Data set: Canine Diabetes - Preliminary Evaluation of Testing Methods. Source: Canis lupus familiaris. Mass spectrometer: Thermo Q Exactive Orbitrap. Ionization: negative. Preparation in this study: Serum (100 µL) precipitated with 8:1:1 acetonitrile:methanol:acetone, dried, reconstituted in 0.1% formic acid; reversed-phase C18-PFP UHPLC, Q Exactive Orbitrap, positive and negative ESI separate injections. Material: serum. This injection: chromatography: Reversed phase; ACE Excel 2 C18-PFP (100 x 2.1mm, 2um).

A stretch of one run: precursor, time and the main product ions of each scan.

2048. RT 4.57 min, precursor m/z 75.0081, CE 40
strong (>30%): 75.008
weak (<5%): 65.150

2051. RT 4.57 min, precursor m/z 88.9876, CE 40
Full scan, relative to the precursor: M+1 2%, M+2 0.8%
strong (>30%): 60.992 88.988

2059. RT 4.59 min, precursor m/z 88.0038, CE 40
strong (>30%): 60.992

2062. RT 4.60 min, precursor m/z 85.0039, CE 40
strong (>30%): 85.004
medium (5-30%): 57.993
weak (<5%): 68.955

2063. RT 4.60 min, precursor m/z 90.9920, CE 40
strong (>30%): 60.992 61.996 62.997 90.992
medium (5-30%): 72.993

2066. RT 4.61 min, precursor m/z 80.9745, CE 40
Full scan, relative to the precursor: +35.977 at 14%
strong (>30%): 50.803 62.238

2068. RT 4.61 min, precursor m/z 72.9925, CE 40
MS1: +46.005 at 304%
strong (>30%): 72.993
weak (<5%): 50.582 56.732 66.568

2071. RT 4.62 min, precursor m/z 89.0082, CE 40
strong (>30%): 60.992

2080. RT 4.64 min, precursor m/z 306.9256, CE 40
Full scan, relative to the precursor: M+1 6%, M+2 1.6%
strong (>30%): 90.971 144.946
medium (5-30%): 216.931
weak (<5%): 106.966

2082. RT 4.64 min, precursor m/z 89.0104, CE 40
strong (>30%): 60.992

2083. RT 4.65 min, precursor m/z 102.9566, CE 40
strong (>30%): 59.013
weak (<5%): 58.739 75.009 78.210 90.604

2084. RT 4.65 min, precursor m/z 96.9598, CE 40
strong (>30%): 78.959 96.960
weak (<5%): 79.957
